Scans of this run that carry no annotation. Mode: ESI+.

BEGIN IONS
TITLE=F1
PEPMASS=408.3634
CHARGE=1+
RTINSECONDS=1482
111.1163 5
124.9978 11
130.0845 100
133.0843 8
146.8526 5
184.0704 13
353.3232 5
362.3342 7
END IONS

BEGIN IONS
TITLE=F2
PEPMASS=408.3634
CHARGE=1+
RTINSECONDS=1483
130.0424 6
350.0432 5
352.2669 7
363.2900 3
364.3424 6
365.3084 4
366.2938 6
372.3705 4
373.3482 3
376.3270 3
390.2530 37
391.3836 100
399.6575 13
408.3649 60
END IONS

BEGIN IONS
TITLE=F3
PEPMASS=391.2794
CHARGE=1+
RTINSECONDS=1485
89.0420 7
113.0954 17
132.9928 17
148.9692 63
166.9802 15
177.0446 23
195.0409 100
251.0311 60
261.0914 22
279.1628 62
285.3126 37
329.2411 12
347.3088 7
373.2556 16
END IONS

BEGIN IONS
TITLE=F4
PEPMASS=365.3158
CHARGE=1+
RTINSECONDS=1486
161.1138 15
201.1567 15
213.1254 19
215.2156 17
227.1688 20
229.1664 15
241.1902 16
253.1671 20
255.1991 100
269.2181 24
283.3043 25
295.2490 17
309.2477 29
347.3290 16
END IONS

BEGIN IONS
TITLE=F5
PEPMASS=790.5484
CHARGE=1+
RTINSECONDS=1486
184.0127 11
366.4410 6
460.2952 4
591.5737 5
605.6288 100
730.5826 6
731.5066 12
732.4847 9
734.5214 4
754.5366 4
760.6945 8
761.4021 5
772.4691 16
780.6708 5
END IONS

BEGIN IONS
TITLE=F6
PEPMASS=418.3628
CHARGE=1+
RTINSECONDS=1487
150.9885 3
241.1335 3
271.0793 3
297.2481 24
299.2813 5
301.2298 4
328.9287 4
330.0030 4
355.2470 7
365.2760 44
373.3981 4
383.3064 100
400.3164 96
401.2602 42
END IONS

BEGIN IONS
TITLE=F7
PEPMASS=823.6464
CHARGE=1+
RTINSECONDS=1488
184.1320 57
567.2980 47
709.5436 36
725.7358 100
741.5621 76
747.6122 34
763.6095 83
764.5995 68
765.5104 51
776.4536 35
793.8843 76
801.3147 38
805.6357 39
806.4509 77
END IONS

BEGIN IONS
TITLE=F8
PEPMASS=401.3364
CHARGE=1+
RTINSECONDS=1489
127.0469 2
227.1982 2
253.2141 3
255.1411 3
259.3078 5
271.2601 2
273.1721 10
281.3092 2
301.2542 3
341.2209 2
365.3114 17
383.3197 100
384.2846 2
392.4539 2
END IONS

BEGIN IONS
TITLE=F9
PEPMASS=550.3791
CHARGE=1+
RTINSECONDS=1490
104.1057 46
124.9982 1
184.0707 100
258.1064 2
367.3156 2
532.3688 8
550.3790 17
END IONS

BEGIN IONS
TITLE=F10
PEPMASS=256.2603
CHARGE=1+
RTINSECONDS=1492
129.0594 5
136.8582 6
149.1807 6
171.2099 8
182.0500 9
185.1951 8
197.1615 12
198.1859 7
211.1242 10
213.1879 8
220.2226 17
228.1684 9
238.1187 100
239.1674 42
END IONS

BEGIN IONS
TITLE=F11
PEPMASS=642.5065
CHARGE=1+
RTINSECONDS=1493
97.0999 7
99.1159 2
111.1152 4
117.0895 11
125.1306 2
131.0685 3
133.0841 100
135.1000 2
177.1096 27
199.1299 3
221.1351 3
299.2900 3
309.2752 4
415.2485 2
END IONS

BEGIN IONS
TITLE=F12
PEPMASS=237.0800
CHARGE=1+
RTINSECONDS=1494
116.9665 80
134.9768 10
152.9871 3
195.0333 100
237.0803 7
END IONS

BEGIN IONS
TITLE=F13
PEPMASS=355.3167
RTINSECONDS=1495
95.0846 2
97.0996 2
103.0741 7
104.0773 4
109.0997 16
111.1156 2
266.9954 15
268.9746 5
285.0056 100
286.0060 8
295.1905 18
313.2003 16
320.3000 2
339.0328 2
END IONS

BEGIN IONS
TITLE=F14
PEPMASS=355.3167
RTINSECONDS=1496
103.0325 12
109.1024 69
127.0679 38
175.0988 12
176.0845 7
255.1313 9
266.9467 96
285.0589 8
295.1090 86
296.1024 10
299.2168 9
320.2802 8
337.2560 100
338.3231 46
END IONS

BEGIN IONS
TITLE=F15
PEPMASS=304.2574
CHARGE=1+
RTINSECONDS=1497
119.0736 12
124.1335 10
164.8642 11
176.0516 17
179.0001 12
205.1330 28
215.2287 9
227.0287 15
244.1868 11
244.9441 29
246.1972 10
262.1287 21
286.0544 100
287.1057 72
END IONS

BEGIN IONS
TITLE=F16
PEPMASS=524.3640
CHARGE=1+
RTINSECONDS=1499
104.1056 35
124.9980 1
184.0705 100
211.0911 1
258.1062 2
266.9971 2
341.3004 1
506.3528 6
524.3585 28
END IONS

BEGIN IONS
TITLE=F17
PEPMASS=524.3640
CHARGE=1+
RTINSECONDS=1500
184.0110 35
339.3420 1
464.1732 7
466.4788 1
469.1192 22
479.3792 1
506.3717 100
507.3856 9
515.8773 2
END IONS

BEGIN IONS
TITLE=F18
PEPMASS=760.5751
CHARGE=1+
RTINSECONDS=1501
183.9778 100
280.9041 6
283.0771 5
467.3979 6
504.2190 4
505.2138 6
547.4321 12
575.5399 15
606.6125 7
675.3730 10
699.1908 5
700.7819 9
742.3691 12
743.5201 24
END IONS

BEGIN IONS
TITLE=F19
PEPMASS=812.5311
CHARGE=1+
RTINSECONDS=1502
207.9097 92
454.2452 9
605.5587 100
627.5774 53
645.5385 8
680.0673 5
714.6863 45
724.5881 6
725.6440 91
752.4744 20
766.7032 7
794.5438 24
795.4838 9
803.3279 10
END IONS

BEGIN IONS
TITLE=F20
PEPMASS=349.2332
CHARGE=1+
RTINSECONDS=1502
95.0845 17
105.0684 8
107.0841 10
109.0996 17
121.0992 8
123.1155 7
135.1144 11
149.0211 100
149.1311 8
215.0290 15
233.0403 13
261.0336 12
299.2686 13
305.0239 10
END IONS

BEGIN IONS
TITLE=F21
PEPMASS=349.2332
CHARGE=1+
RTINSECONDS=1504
133.0766 9
149.0378 42
191.0313 23
195.1800 14
207.2574 13
233.0663 94
247.0993 100
265.1283 16
289.1784 16
291.1703 9
305.2105 21
307.1649 14
313.2552 16
331.3513 66
END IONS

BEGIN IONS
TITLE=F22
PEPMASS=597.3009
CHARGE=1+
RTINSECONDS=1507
213.1516 50
219.1801 25
309.2554 100
310.1683 26
387.1710 11
455.1279 89
537.3668 24
539.3760 11
541.3079 13
559.5377 10
561.2686 11
578.5513 19
579.5922 64
580.6821 24
END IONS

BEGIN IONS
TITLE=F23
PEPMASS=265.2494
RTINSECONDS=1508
95.0844 10
97.1000 10
109.0998 8
111.0790 4
111.1154 7
121.0995 7
123.1152 4
135.1149 9
149.1303 6
163.1459 4
222.9733 34
223.9749 24
247.2385 18
265.2487 100
END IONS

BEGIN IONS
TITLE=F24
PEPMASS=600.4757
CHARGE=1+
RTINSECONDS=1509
133.0843 2
201.1089 1
215.1247 85
311.2902 100
600.4745 34
END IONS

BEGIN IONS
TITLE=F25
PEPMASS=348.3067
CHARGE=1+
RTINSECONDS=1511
90.0617 21
104.0917 17
124.8621 18
133.0844 31
136.0598 100
151.0943 27
153.0843 19
215.0323 21
261.0327 39
305.0219 84
343.2564 17
END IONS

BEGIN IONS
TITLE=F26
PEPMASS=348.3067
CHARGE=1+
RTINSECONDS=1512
113.0940 16
133.1489 12
151.0980 75
152.1364 48
169.1699 14
180.1686 12
248.1729 13
285.2505 29
288.1656 57
290.1015 15
301.2447 12
302.1347 18
320.2887 24
331.2933 100
END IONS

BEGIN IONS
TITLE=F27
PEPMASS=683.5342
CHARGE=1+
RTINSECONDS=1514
369.2990 14
427.1316 11
563.6842 6
607.4554 6
609.4833 7
624.6303 6
625.4547 8
627.3090 100
628.3530 10
638.4387 35
640.5585 6
647.5000 18
665.3160 23
666.3539 6
END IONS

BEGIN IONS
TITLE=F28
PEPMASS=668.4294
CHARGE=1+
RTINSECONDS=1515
390.1685 21
412.2331 28
441.3841 87
496.2749 18
522.3835 28
554.7233 14
594.5009 16
609.5298 25
613.3516 32
622.7062 14
632.5283 17
650.4617 100
651.4131 55
659.1757 19
END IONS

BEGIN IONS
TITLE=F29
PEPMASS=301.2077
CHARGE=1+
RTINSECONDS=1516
126.8652 3
177.1127 4
224.2283 3
240.2463 9
255.1954 11
257.1986 5
259.1592 4
265.2276 5
271.3075 4
273.0455 3
282.2151 5
283.1551 25
284.1216 10
301.2064 100
END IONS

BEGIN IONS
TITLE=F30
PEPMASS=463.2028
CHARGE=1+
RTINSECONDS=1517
325.2786 2
398.8711 2
403.2421 4
407.2486 2
417.3873 2
431.3539 2
443.2099 4
444.4992 4
445.3651 11
446.3955 4
459.2048 4
460.2705 5
461.1815 54
463.1963 100
END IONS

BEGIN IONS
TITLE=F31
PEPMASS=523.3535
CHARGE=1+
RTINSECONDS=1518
184.1290 3
211.1261 4
237.2271 3
267.1319 9
295.2996 4
329.1524 3
351.3361 4
463.2377 100
464.3621 19
465.4321 14
467.3567 8
505.2596 58
506.3396 11
514.4453 4
END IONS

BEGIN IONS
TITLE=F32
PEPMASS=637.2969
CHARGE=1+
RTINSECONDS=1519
147.1148 2
184.0705 20
185.0741 2
239.0435 2
295.1049 1
337.0186 7
393.0808 16
469.1110 5
525.1721 40
581.2343 100
637.2961 12
END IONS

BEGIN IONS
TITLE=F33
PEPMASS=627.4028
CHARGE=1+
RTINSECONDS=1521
219.1634 79
295.1440 15
296.2010 20
311.3706 23
341.3170 100
371.3022 19
395.3622 14
540.2954 16
565.4794 40
571.3331 15
591.2806 20
597.9340 15
609.5504 46
610.4632 41
END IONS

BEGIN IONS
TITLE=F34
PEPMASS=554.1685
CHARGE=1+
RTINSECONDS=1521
97.0998 7
106.0485 17
117.0681 9
117.0894 5
133.0840 100
177.1094 25
207.1142 7
295.1914 5
296.1928 9
314.2044 5
327.1956 10
369.3301 15
463.2044 5
492.2464 8
END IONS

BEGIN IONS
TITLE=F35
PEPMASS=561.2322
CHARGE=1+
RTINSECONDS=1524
311.3047 14
485.3439 13
487.2615 19
499.4749 10
501.3420 69
502.3589 24
503.3517 10
505.2332 20
517.3152 12
525.3655 13
526.3513 11
542.5477 23
543.4919 100
544.3983 28
END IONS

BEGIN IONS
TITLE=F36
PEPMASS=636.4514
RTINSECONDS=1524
184.0112 100
353.2701 1
482.5129 1
495.4659 2
525.1934 3
575.4562 1
576.3416 2
578.4445 1
580.3687 2
581.2913 47
591.2837 3
601.4050 3
618.3946 5
619.3084 8
END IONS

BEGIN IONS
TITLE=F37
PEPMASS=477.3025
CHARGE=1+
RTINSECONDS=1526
283.2357 11
301.3056 15
389.1939 7
403.3655 7
413.4815 6
417.2980 19
419.0279 9
432.4738 6
434.3427 10
435.3298 32
436.3026 8
441.4111 10
459.3037 100
460.3497 50
END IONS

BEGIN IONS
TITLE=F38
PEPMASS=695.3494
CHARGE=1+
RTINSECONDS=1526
105.0403 9
184.0704 100
301.2066 13
320.9792 11
437.2039 12
505.3434 14
506.3414 27
557.4260 56
568.5967 14
END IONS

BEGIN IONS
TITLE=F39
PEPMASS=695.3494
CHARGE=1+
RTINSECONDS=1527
184.0559 34
505.4556 27
506.5099 46
557.4360 83
594.3828 26
597.6750 34
621.5026 31
635.4655 57
638.4161 18
639.4516 26
651.6671 19
676.7005 31
677.5024 100
678.5045 21
END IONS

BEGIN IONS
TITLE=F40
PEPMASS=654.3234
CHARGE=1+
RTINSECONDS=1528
398.3474 4
452.3451 3
522.4587 4
534.4137 4
556.5911 4
594.3553 9
596.4313 12
611.3567 4
618.3543 4
619.3763 20
631.4813 3
632.3773 4
636.2659 15
637.3716 100
END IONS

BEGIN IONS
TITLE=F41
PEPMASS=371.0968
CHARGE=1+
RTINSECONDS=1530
106.0848 5
116.9665 23
118.9821 2
159.0124 2
195.0332 100
266.9951 4
268.9460 8
285.0058 31
309.2749 5
310.9927 7
313.1641 2
329.0025 5
355.0652 17
361.9578 2
END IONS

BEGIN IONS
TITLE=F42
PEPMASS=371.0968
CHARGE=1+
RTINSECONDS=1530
129.0819 3
147.0558 2
195.0151 2
241.1513 3
259.1740 12
295.0245 2
309.3258 2
311.1564 1
328.9656 10
330.1744 3
353.1966 5
355.0480 100
END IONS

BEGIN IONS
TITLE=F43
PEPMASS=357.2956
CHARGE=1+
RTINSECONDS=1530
95.0844 22
97.1000 18
109.0998 17
121.0995 34
135.1150 30
149.1302 17
227.9221 39
247.2384 26
265.2485 15
267.9635 24
287.0028 49
316.8536 100
326.8486 19
339.2843 13
END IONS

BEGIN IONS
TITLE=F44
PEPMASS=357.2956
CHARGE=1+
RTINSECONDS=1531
114.9527 8
133.0106 5
213.1214 2
227.1916 2
245.0968 19
247.2337 19
265.2008 100
269.0656 6
283.2245 63
297.2225 3
321.3133 2
339.2780 94
340.1427 4
340.9694 2
END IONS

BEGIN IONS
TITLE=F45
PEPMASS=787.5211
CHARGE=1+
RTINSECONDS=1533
184.1231 14
342.2793 6
457.3255 5
523.2556 5
568.3368 6
569.2619 21
707.6755 5
725.9674 12
727.4862 11
729.5522 12
731.7120 5
769.4080 17
770.6960 16
787.5193 100
END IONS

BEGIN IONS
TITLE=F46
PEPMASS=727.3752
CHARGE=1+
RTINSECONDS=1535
311.2876 8
543.4149 7
544.6296 9
628.6984 17
629.6274 10
637.4866 8
667.4979 100
668.5256 56
669.4418 43
691.3872 8
695.6903 10
708.6189 15
709.4581 22
710.5129 23
END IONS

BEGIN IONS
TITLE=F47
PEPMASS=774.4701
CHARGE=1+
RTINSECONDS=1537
184.0696 100
338.0693 9
533.4371 13
559.4147 8
575.1675 10
638.2205 8
660.6687 8
686.2787 8
689.4495 15
715.8885 10
728.4396 12
743.1062 13
756.3849 31
757.6005 37
END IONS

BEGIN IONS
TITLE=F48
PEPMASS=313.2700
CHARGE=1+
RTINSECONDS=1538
95.1188 23
109.0668 22
129.0051 22
171.0532 19
204.9603 70
239.2560 92
253.2351 28
257.2105 99
263.3059 18
267.1463 22
269.1371 19
271.1256 22
281.3327 58
295.1931 100
END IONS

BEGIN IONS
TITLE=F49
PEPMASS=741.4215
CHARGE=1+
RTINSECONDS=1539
164.9185 16
170.0538 22
184.0699 15
199.1295 33
201.1091 31
215.1246 22
219.1711 100
220.1741 50
303.1619 22
311.2894 62
521.3242 25
522.3264 43
550.2734 17
741.4186 79
END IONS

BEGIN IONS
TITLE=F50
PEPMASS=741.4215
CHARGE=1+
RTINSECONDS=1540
219.0417 42
220.0783 25
311.3142 50
463.2361 17
485.1032 17
521.3374 38
522.3384 60
659.2893 26
681.4194 100
682.5239 40
683.5691 30
722.8372 45
723.6674 52
724.5271 37
END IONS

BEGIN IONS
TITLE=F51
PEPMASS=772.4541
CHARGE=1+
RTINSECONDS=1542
183.9738 100
249.1140 17
365.3398 18
516.0892 26
530.1818 19
565.5474 41
582.1677 18
712.4847 38
716.3685 24
728.2050 18
754.6699 44
755.8048 18
757.0111 21
764.8842 19
END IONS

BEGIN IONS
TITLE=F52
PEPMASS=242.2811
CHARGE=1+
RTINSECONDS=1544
109.0906 7
128.0361 18
142.0899 19
163.1677 6
167.0554 10
180.1745 7
182.1700 45
183.0760 21
196.2441 38
197.9517 9
200.1601 24
206.1975 44
224.2434 100
225.2389 95
END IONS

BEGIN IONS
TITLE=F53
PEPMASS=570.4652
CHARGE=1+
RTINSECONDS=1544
97.1000 4
111.1154 3
133.0839 2
199.1298 7
213.1451 5
215.1245 92
283.2591 6
297.2745 10
311.2900 100
465.2267 2
483.2380 3
570.4643 60
END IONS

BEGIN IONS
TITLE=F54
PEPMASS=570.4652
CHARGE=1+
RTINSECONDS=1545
199.1366 4
213.1873 3
215.0797 43
237.2098 11
283.1954 6
297.2902 10
311.2806 100
312.3565 11
371.3058 6
395.2908 16
483.3024 4
552.3442 6
553.3762 25
561.8098 8
END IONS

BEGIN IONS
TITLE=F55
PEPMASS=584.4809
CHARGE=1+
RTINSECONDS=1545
133.0838 2
199.1296 1
213.1452 7
219.1710 4
220.1744 2
227.1606 87
283.2589 100
297.2742 6
584.4789 36
END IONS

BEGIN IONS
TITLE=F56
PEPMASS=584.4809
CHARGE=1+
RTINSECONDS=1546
213.1143 4
219.1549 8
220.1883 4
227.0787 61
228.1631 7
283.2357 100
284.2479 13
297.2742 7
371.2138 9
373.1184 11
539.2952 5
566.4925 7
567.4912 12
575.7014 4
END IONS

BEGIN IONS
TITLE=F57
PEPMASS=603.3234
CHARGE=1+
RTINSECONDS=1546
95.0844 15
109.0998 10
157.0836 7
165.0284 10
183.0389 58
215.1238 7
227.1609 9
228.9989 100
245.1718 12
283.2589 32
311.2899 26
312.2931 13
379.1018 18
435.1624 33
END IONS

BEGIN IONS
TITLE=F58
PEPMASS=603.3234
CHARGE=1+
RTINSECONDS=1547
283.2727 6
284.3438 3
311.2180 8
312.3522 4
339.1966 2
347.1063 4
415.3293 2
435.1458 74
498.3646 2
518.2353 3
542.8267 4
545.2159 100
584.4509 2
585.3521 14
END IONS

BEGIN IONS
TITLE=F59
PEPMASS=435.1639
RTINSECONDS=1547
98.9830 45
124.9979 2
130.0846 5
165.0288 15
183.0390 66
208.9501 4
210.9471 13
212.9437 4
228.9991 100
322.9115 2
361.0919 2
379.1018 14
417.1532 2
435.1627 12
END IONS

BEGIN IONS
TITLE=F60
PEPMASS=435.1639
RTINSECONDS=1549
183.0714 8
208.9646 2
210.9915 4
212.9382 2
228.9394 100
320.8893 20
322.9922 50
324.9027 17
361.2935 1
375.2997 2
379.1140 88
393.2782 1
416.4704 2
417.3008 6
END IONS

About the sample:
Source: Homo sapiens
Acquired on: LTQ Orbitrap Velos
This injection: strain: Calu-3; extract: MPLEx chloroform/methanol, organic phase (lipids); time: 24 h; material: cultured lung cells, lipid extract; method: lipidomics LC-MS/MS, positive mode, C18 column, LTQ Orbitrap Velos; treatment: pandemic H1N1 influenza virus (Cal04)
Study: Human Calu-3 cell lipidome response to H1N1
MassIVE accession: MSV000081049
